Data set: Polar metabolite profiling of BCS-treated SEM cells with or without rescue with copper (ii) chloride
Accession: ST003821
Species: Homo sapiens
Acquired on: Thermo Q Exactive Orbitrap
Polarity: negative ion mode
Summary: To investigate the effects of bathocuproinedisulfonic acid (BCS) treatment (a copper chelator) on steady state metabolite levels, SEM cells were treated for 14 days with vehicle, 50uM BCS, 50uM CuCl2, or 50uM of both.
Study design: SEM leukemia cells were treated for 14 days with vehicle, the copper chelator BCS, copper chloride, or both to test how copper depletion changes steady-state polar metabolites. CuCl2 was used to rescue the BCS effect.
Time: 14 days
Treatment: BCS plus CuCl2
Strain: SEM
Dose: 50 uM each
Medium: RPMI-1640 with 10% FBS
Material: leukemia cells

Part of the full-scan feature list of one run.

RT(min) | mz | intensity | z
8.82 | 403.110 | 1.2e5 | -
8.82 | 299.062 | 1.2e5 | -
8.82 | 595.940 | 9.9e4 | -
8.84 | 242.080 | 2.4e5 | -
8.85 | 256.096 | 1.2e6 | 1
8.85 | 88.040 | 1.2e6 | -
8.85 | 255.992 | 4.2e5 | -
8.85 | 226.049 | 2.6e5 | -
8.85 | 207.051 | 2.1e5 | -
8.85 | 292.072 | 2.1e5 | -
8.85 | 422.041 | 1.9e5 | -
8.85 | 357.068 | 1.8e5 | -
8.85 | 158.127 | 1.5e5 | -
8.85 | 337.095 | 1.4e5 | -
8.85 | 138.014 | 1.3e5 | -
8.85 | 420.067 | 1.2e5 | -
8.85 | 179.020 | 1.1e5 | -
8.85 | 315.057 | 9.7e4 | -
8.87 | 197.022 | 9.4e5 | -
8.87 | 92.047 | 4.5e5 | -
8.87 | 212.002 | 3.6e5 | -
8.87 | 153.019 | 2.9e5 | -
8.87 | 338.062 | 2.5e5 | -
8.87 | 380.089 | 2.5e5 | -
8.87 | 373.099 | 2.1e5 | -
8.87 | 163.062 | 2.0e5 | -
8.87 | 185.082 | 2.0e5 | -
8.87 | 192.988 | 1.5e5 | -
8.87 | 379.050 | 1.5e5 | -
8.87 | 333.047 | 1.2e5 | -
8.87 | 316.117 | 1.0e5 | -
8.87 | 412.099 | 9.9e4 | -
8.87 | 322.047 | 9.6e4 | -
8.87 | 110.025 | 9.5e4 | -
8.89 | 381.085 | 8.4e5 | 1
8.89 | 335.061 | 3.1e5 | -
8.90 | 425.094 | 1.9e6 | 1
8.90 | 306.052 | 1.2e6 | -
8.90 | 325.059 | 1.1e6 | 1
8.90 | 439.149 | 1.1e6 | 1
8.90 | 419.064 | 7.5e5 | -
8.90 | 345.067 | 5.2e5 | 1
8.90 | 223.046 | 3.7e5 | -
8.90 | 351.094 | 3.2e5 | 1
8.90 | 238.979 | 2.7e5 | -
8.90 | 123.902 | 1.9e5 | -
8.90 | 170.008 | 1.9e5 | -
8.90 | 219.071 | 1.9e5 | -
8.90 | 181.992 | 1.9e5 | -
8.90 | 127.040 | 1.8e5 | -
8.90 | 113.024 | 1.7e5 | -
8.90 | 311.062 | 1.7e5 | -
8.90 | 180.990 | 1.5e5 | -
8.90 | 397.080 | 1.4e5 | -
8.90 | 295.047 | 1.2e5 | -
8.90 | 187.061 | 1.2e5 | -
8.90 | 130.993 | 1.1e5 | -
8.90 | 244.986 | 1.1e5 | -
8.92 | 365.054 | 1.5e6 | 1
8.92 | 241.035 | 4.1e5 | -
8.92 | 297.883 | 3.8e5 | -
8.92 | 364.057 | 3.6e5 | -
8.92 | 561.971 | 2.1e5 | 1
8.92 | 416.101 | 1.4e5 | -
8.92 | 433.080 | 1.7e6 | 1
8.92 | 76.970 | 6.1e5 | -
8.92 | 119.035 | 6.0e5 | -
8.92 | 381.111 | 5.5e5 | 1
8.92 | 432.084 | 4.9e5 | -
8.92 | 151.040 | 4.4e5 | -
8.92 | 467.085 | 2.6e5 | -
8.92 | 205.160 | 1.9e5 | -
8.92 | 418.068 | 1.7e5 | -
8.92 | 179.035 | 1.6e5 | -
8.92 | 290.055 | 1.4e5 | -
8.92 | 291.036 | 1.3e5 | -
8.92 | 139.040 | 1.3e5 | -
8.92 | 109.029 | 1.3e5 | -
8.92 | 338.017 | 1.1e5 | -
8.92 | 169.098 | 1.1e5 | -
8.92 | 110.991 | 1.1e5 | -
8.92 | 123.045 | 9.8e4 | -
8.94 | 451.073 | 6.8e5 | 1
8.94 | 312.037 | 3.3e5 | -
8.94 | 393.068 | 2.2e5 | 1
8.95 | 664.120 | 9.0e5 | 1
8.95 | 423.078 | 4.0e5 | -
8.95 | 343.068 | 3.4e5 | 1
8.95 | 197.046 | 2.4e5 | -
8.95 | 136.040 | 2.3e5 | -
8.95 | 130.999 | 2.2e5 | -
8.95 | 401.053 | 1.4e5 | -
8.95 | 331.555 | 1.2e5 | -
8.95 | 379.069 | 1.0e5 | -
8.95 | 207.024 | 1.0e5 | -
8.95 | 201.113 | 1.0e5 | -
8.95 | 135.045 | 9.8e4 | -
8.95 | 403.070 | 9.4e4 | -
8.95 | 351.978 | 9.4e4 | -
8.97 | 321.081 | 7.1e5 | 1
